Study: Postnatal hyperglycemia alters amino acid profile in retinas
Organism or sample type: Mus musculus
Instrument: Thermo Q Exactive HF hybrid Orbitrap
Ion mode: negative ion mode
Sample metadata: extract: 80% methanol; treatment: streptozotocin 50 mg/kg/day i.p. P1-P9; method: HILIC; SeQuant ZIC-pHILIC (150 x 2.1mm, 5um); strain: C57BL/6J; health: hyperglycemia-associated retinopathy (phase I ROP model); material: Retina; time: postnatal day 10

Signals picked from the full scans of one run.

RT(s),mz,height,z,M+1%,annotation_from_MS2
269,241.0824,1.0e6,-,-,
274,117.0545,6.0e5,-,-,
278,203.0487,2.5e5,1,7,
287,146.0269,4.5e5,-,-,
302,145.0508,3.7e5,-,-,
309,87.0439,2.9e5,1,4,
311,133.9905,1.7e6,1,2,
311,85.0283,2.5e5,1,4,
313,145.0508,4.1e5,-,-,
316,177.0217,1.8e5,1,6,
317,227.0667,9.9e5,1,9,
319,145.0508,3.7e5,-,-,
323,394.0922,5.4e5,1,13,
329,204.0657,2.0e5,1,10,
330,166.0168,5.3e6,1,4,
335,111.0187,2.6e6,1,3,
341,222.0765,2.1e5,1,12,
341,115.0388,2.1e5,1,4,
346,103.0388,2.6e6,1,4,
346,172.9569,2.7e5,-,-,
353,87.0075,5.5e5,1,2,
355,189.0330,5.6e5,1,6,
357,132.0112,1.4e6,1,3,
365,437.2137,2.6e5,1,20,
367,218.1025,6.2e6,1,9,
370,73.0283,5.3e5,-,-,
370,124.0062,4.8e5,1,2,
370,240.0847,2.4e5,-,-,
372,134.0459,2.2e6,1,4,
373,129.0181,2.4e5,1,4,
382,145.0508,2.9e5,-,-,
382,131.0351,2.2e5,-,-,
384,84.9500,3.8e5,-,-,
385,82.9529,1.1e6,-,-,
385,130.0497,6.5e5,1,4,
388,181.0496,5.2e6,1,8,
388,166.0168,4.1e6,1,3,
388,327.0233,1.2e6,1,10,
388,112.0504,5.3e5,1,3,
390,410.0871,1.5e6,1,12,
394,425.1198,8.7e5,1,20,
395,327.0442,1.8e5,-,-,
397,196.0276,1.8e6,1,4,
397,265.0437,4.1e5,1,9,
397,440.0977,4.0e5,1,15,
397,271.0390,2.7e5,1,12,
400,111.0187,1.5e7,1,4,
400,178.0169,1.7e6,1,5,
401,243.0617,1.0e7,1,9,
401,103.0388,2.2e6,1,4,
401,487.1316,1.7e6,1,18,
401,422.0872,3.1e5,1,15,
406,306.0575,1.2e6,1,10,
406,279.0385,7.1e5,1,9,
406,394.0923,1.9e5,1,13,
407,408.1409,2.6e6,1,18,
407,147.0440,2.2e5,-,-,
407,401.0824,2.0e5,1,15,
409,245.0773,2.1e5,1,9,
410,164.0705,1.5e7,1,9,
410,379.1004,2.9e6,1,13,
410,174.0979,1.1e6,-,-,
410,404.1307,3.1e5,1,16,
413,89.0077,5.6e5,-,-,
413,322.0918,2.1e5,1,19,
416,160.0604,1.2e6,1,7,
417,135.0299,2.2e7,1,5,
417,92.0241,3.6e5,-,-,
419,89.0380,1.5e6,-,-,
419,136.0271,2.5e5,-,-,
419,271.0695,2.0e5,-,-,
420,293.0514,1.2e6,1,13,
421,132.0555,2.3e5,-,-,
421,135.0018,1.9e5,-,-,
423,89.0076,2.0e6,1,3,
423,189.0566,3.2e5,1,7,
424,288.9857,5.1e5,-,-,
424,235.0817,3.4e5,1,14,
424,221.0116,2.3e5,-,-,
424,223.0387,2.1e5,-,-,
425,89.0229,1.8e8,1,0,
425,90.0264,6.5e6,1,1,
425,187.0409,5.6e6,1,6,
425,87.0076,3.0e5,-,-,
427,186.0446,1.3e6,-,-,
427,157.0120,7.9e5,1,6,
427,315.0334,2.8e5,1,17,
427,146.0447,2.7e5,-,-,
428,89.0077,2.0e6,1,3,
429,89.0382,1.8e6,-,-,
429,89.0082,9.0e5,-,-,
429,197.0047,2.1e5,-,-,
430,89.0377,5.5e5,-,-,
430,172.9568,3.4e5,-,-,
436,89.0086,2.2e5,-,-,
437,235.9529,3.7e5,-,-,
437,89.0384,2.6e5,-,-,
441,146.9648,3.8e6,1,0,
442,152.0011,2.0e5,-,-,
444,130.0860,6.0e6,1,6,
444,137.1033,9.0e5,-,-,
444,280.0782,2.7e5,1,8,
445,103.0136,1.6e6,1,2,
445,217.0822,7.1e5,1,9,
448,123.9875,3.0e5,-,-,
449,598.1502,3.0e5,1,21,
452,330.0687,4.0e6,1,10,
452,266.9931,3.9e5,-,-,
452,155.0087,2.8e5,1,5,
453,267.1502,3.4e5,1,9,
455,119.0337,3.8e5,1,6,
455,289.0551,2.7e5,1,12,
455,396.1158,2.7e5,1,15,
456,128.0340,8.5e6,1,5,
456,268.0706,6.4e5,-,-,
458,267.0728,5.7e7,1,11,
458,135.0299,1.1e7,1,5,
458,470.1889,2.9e5,1,25,
458,351.0555,2.5e5,-,-,
459,535.1540,4.0e6,1,18,C20H23N8O10-
459,266.9952,3.5e5,1,12,
459,803.2362,2.2e5,1,34,
461,267.1526,3.7e5,1,10,
461,160.0604,3.4e5,1,7,
462,92.0242,2.6e5,-,-,
463,107.0351,7.3e5,1,4,
463,109.0395,2.2e5,-,-,
463,83.0238,2.0e5,1,4,
472,137.1033,8.8e5,-,-,
472,116.0705,5.1e5,1,5,
473,187.0715,1.2e6,1,6,
473,178.0711,8.7e5,1,5,
473,215.8369,3.1e5,-,-,
476,126.0184,3.8e5,1,5,
478,126.9038,1.4e6,-,-,
478,144.0291,9.5e5,1,4,
481,146.0447,5.3e6,1,5,
481,116.0341,1.8e5,-,-,
484,137.0344,9.8e5,1,5,
484,119.0338,2.5e5,1,5,
485,154.0564,8.7e5,-,-,
485,150.0384,2.5e5,1,5,
487,203.0816,1.0e7,1,12,
487,429.1539,3.2e5,1,23,
487,407.1721,2.7e5,1,22,
488,189.0395,6.7e6,1,7,
488,124.9901,5.0e6,1,2,
488,225.0638,4.3e5,-,-,
491,185.0211,1.3e6,1,4,
492,377.0482,2.0e5,1,10,
492,317.0179,1.8e5,1,8,
492,189.0757,1.8e5,1,9,
498,155.0450,9.0e5,1,6,
498,103.0137,3.5e5,1,2,
498,171.0652,3.4e5,1,7,
503,242.0776,2.3e6,1,9,
505,110.0347,3.4e5,1,3,
505,75.0075,2.6e5,-,-,
506,151.0249,3.7e6,1,5,
512,243.0616,1.6e6,1,9,
513,163.0601,6.5e5,1,5,
516,173.0557,2.1e5,1,5,
519,150.0409,6.4e6,1,5,
519,323.0730,2.1e5,1,11,
520,172.0230,4.0e5,1,5,
520,133.0143,2.1e5,1,4,
521,191.0187,6.3e6,1,6,
521,129.0180,3.2e6,1,5,
522,152.9946,5.0e5,1,2,
522,383.0464,2.9e5,1,13,
522,85.0283,1.9e5,1,4,
530,172.9569,4.7e5,-,-,
537,116.0704,3.7e6,1,5,
537,122.0843,5.4e5,-,-,
540,106.0398,1.6e6,1,4,
540,565.1761,5.8e5,1,20,
542,282.0838,1.3e7,1,11,Guanosine; C10H13N5O5 [M-H]-
542,179.0551,2.5e6,1,5,
542,107.0350,6.0e5,1,3,
542,304.0659,3.1e5,-,-,
542,109.0395,1.9e5,-,-,
542,283.0814,1.8e5,-,-,
548,88.0392,5.6e5,-,-,
549,131.0450,3.6e5,1,4,
549,149.0444,3.2e5,1,5,
552,254.0149,5.6e5,-,-,
554,114.0548,9.4e6,1,0,
556,115.0581,4.9e5,1,2,
556,120.0686,3.8e5,-,-,
557,111.0075,2.6e5,-,-,
557,189.0395,2.0e5,1,8,
562,372.0932,8.2e5,1,15,
562,167.0122,3.3e5,-,-,
562,142.9974,2.9e5,1,5,
564,354.0827,4.7e5,1,17,
565,383.1220,2.7e6,1,17,
565,361.1402,1.3e6,1,17,
565,354.0315,8.1e5,1,6,
565,163.0390,2.1e5,1,9,
565,586.1785,1.9e5,1,33,
567,180.0655,2.7e7,1,10,
567,287.0517,1.5e6,1,9,
567,190.0929,1.2e6,-,-,
567,202.0477,6.5e5,-,-,
567,111.0188,2.4e5,1,5,
567,393.1496,1.8e5,1,11,
569,180.0222,2.3e5,1,11,
572,387.1407,2.6e5,1,16,
573,135.0286,1.3e7,1,4,
576,327.0565,1.2e6,1,10,
576,341.1714,3.2e5,1,18,
579,167.0199,1.0e6,1,4,
583,133.0130,4.7e5,1,3,
584,222.0975,2.5e6,1,9,
584,101.0231,9.5e5,1,3,
586,158.0447,2.2e5,1,7,
588,245.0426,2.3e6,1,6,
588,149.0443,2.5e5,1,5,
588,163.0237,2.1e5,1,4,
593,179.0551,4.6e5,1,6,
593,307.0666,3.2e5,1,10,
595,123.9008,3.5e5,-,-,
595,383.1140,3.4e5,1,13,
597,320.0917,2.7e5,1,12,
602,215.0320,1.4e6,1,6,
604,258.9818,2.4e5,1,6,
606,216.7799,1.8e5,-,-,
608,197.8071,2.5e6,-,-,
608,195.8101,1.9e6,-,-,
608,270.9455,1.8e6,1,6,
608,199.8041,1.2e6,-,-,
608,165.0393,1.1e6,1,4,
608,162.8380,6.7e5,-,-,
608,160.8410,6.1e5,-,-,
608,201.8012,2.5e5,-,-,
608,214.7824,2.1e5,-,-,
609,80.9156,7.3e5,-,-,
611,145.0131,1.2e6,1,5,
611,78.9177,6.0e5,-,-,
611,132.8666,4.7e5,-,-,
611,174.0398,2.6e5,1,6,
612,96.9685,9.7e6,1,0,
612,92.9268,5.1e5,-,-,
612,189.0031,3.9e5,1,6,
612,326.0644,3.7e5,1,9,
612,290.0878,2.8e5,1,12,
612,228.0086,2.0e5,-,-,
612,236.9622,1.9e5,-,-,
612,238.9602,1.9e5,1,6,
613,226.9957,1.5e7,1,0,
613,227.9991,9.7e5,-,-,
613,170.8322,7.5e5,1,5,
613,99.0075,4.9e5,1,4,
613,142.9974,4.8e5,1,4,
613,168.8352,4.8e5,-,-,
613,173.0081,4.6e5,1,7,
613,208.9338,3.5e5,-,-,
613,94.9239,3.2e5,-,-,
615,157.0356,2.8e6,1,4,
615,208.9850,9.5e5,1,6,
615,226.0118,7.0e5,-,-,
615,193.0125,5.4e5,1,4,
615,134.8637,2.4e5,-,-,
618,217.0476,1.2e6,1,5,
618,146.0447,5.2e5,1,5,
619,308.0983,5.2e5,1,11,
619,115.0024,4.1e5,1,5,
619,288.1197,2.1e5,1,11,
624,181.0708,1.1e6,1,6,
626,275.0536,2.2e5,1,8,
627,123.9008,3.7e5,-,-,
629,102.0548,4.4e5,-,-,
629,111.0075,3.8e5,-,-,
630,112.9867,2.3e5,-,-,
633,195.0501,5.0e6,1,6,
633,172.0718,2.3e5,1,5,
634,106.0398,7.2e5,1,4,
634,387.0779,3.0e5,1,12,
634,107.0351,2.4e5,-,-,
636,254.0149,6.6e5,1,6,
636,189.0872,2.1e5,1,7,
637,357.0673,2.2e5,1,13,
637,383.0464,2.0e5,1,13,
638,165.0393,2.6e6,1,4,
643,181.0279,1.3e6,1,4,
643,147.0287,6.5e5,1,5,
643,71.0126,4.3e5,-,-,
643,209.0295,3.2e5,1,8,
643,101.0232,2.7e5,-,-,
645,346.0553,5.9e6,1,11,
645,179.0551,5.6e5,-,-,
646,146.0447,2.1e5,1,5,
648,130.0499,1.2e6,1,4,
648,298.1139,1.0e6,1,10,
648,310.0776,9.4e5,1,10,
648,294.0286,4.2e5,1,10,
648,84.0079,4.0e5,-,-,
648,367.1049,2.8e5,1,16,
651,118.0497,5.8e6,1,3,
651,123.0602,3.7e5,-,-,
651,292.0671,3.7e5,1,10,
651,334.1252,2.6e5,1,17,
651,88.0238,2.3e5,-,-,
652,318.0954,4.1e6,1,9,
652,171.0053,1.8e6,1,2,
652,256.0950,4.6e5,1,8,
652,197.0211,4.1e5,1,7,
652,328.0782,3.5e5,1,14,
652,88.0538,3.3e5,-,-,
652,139.9833,3.1e5,-,-,
652,346.0887,2.8e5,1,13,
652,130.0872,2.2e5,-,-,
655,165.0181,1.3e7,1,8,
655,154.0610,7.0e6,1,5,
655,121.0282,2.1e6,1,7,
655,387.1647,1.6e6,1,13,
655,163.0723,5.6e5,-,-,
655,152.0430,4.8e5,-,-,
655,130.0336,3.4e5,-,-,
655,174.9802,2.2e5,-,-,
657,88.0540,5.5e5,1,4,
657,175.0648,3.0e5,-,-,
659,88.0391,4.9e7,1,0,
659,130.0608,4.1e7,1,4,
659,261.1311,4.3e6,1,7,C8H17N6O4-
659,392.2009,1.3e6,1,11,
659,283.1132,4.6e5,1,8,
659,131.0580,3.8e5,1,5,
659,363.0737,2.9e5,1,11,
659,523.2703,2.0e5,-,-,
659,97.0269,1.8e5,-,-,
660,89.0424,1.6e6,1,10,
660,112.0504,1.1e6,1,4,
660,196.0275,3.4e5,-,-,
660,662.1024,2.3e5,1,28,
661,310.1251,8.5e5,1,13,
661,130.0879,3.7e5,1,5,
663,341.0509,5.3e5,1,19,
664,88.0238,3.7e5,-,-,
664,190.0347,2.5e5,-,-,
667,175.0660,1.2e6,1,7,
667,174.0160,1.1e6,-,-,
667,367.0514,5.0e5,1,14,
667,365.0357,2.5e5,1,18,
669,175.0235,1.6e8,1,7,
669,351.0564,1.6e7,1,12,
669,87.0075,2.1e6,1,2,
669,115.0024,1.5e6,1,4,
669,385.0622,2.0e5,-,-,
670,175.0652,1.2e6,1,7,
670,124.0309,8.9e5,-,-,
670,79.9561,6.0e5,-,-,
670,123.9805,4.9e5,-,-,
670,113.0232,3.4e5,-,-,
673,300.0390,8.2e6,1,7,
673,125.0052,8.2e5,-,-,
673,174.9829,6.4e5,-,-,
674,359.0424,4.0e6,1,12,
674,161.0444,1.8e6,-,-,
674,358.0460,9.3e5,-,-,
674,93.9718,4.8e5,-,-,
674,304.0704,4.2e5,-,-,
674,337.0774,3.2e5,1,17,
674,425.0538,2.7e5,-,-,
674,550.0689,2.4e5,-,-,
674,124.0808,2.2e5,-,-,
676,364.0882,1.8e5,-,-,
678,124.0307,2.8e6,-,-,
678,123.9806,2.3e6,1,3,
678,188.0554,9.0e5,1,7,
678,123.9312,3.8e5,-,-,
679,124.0814,4.1e5,-,-,
679,123.9559,2.0e5,-,-,
681,108.0112,3.7e6,1,2,
681,125.0055,2.0e6,-,-,
681,123.9818,1.6e6,1,4,
681,874.0966,4.1e5,1,39,
681,83.4937,3.7e5,-,-,
681,249.0919,3.2e5,-,-,
681,363.0738,2.0e5,-,-,
681,248.9524,1.9e5,-,-,
683,124.0059,2.9e8,1,0,
683,249.0215,4.7e7,1,4,
683,499.0513,6.9e6,1,7,
683,125.0094,6.1e6,-,-,
683,167.9961,3.2e6,1,3,
683,149.9855,3.0e6,1,3,
683,79.9561,2.8e6,-,-,
683,624.0662,1.7e6,1,14,
683,374.0363,1.3e6,1,5,
683,93.9718,1.2e6,-,-,
683,749.0815,8.7e5,1,21,
683,125.0032,8.2e5,-,-,
683,543.0412,7.6e5,1,14,
683,152.5335,5.5e5,2,18,
683,250.0209,4.9e5,-,-,
683,418.0264,4.0e5,-,-,
683,668.0562,2.9e5,-,-,
683,314.0661,2.6e5,-,-,
683,556.1058,2.3e5,-,-,
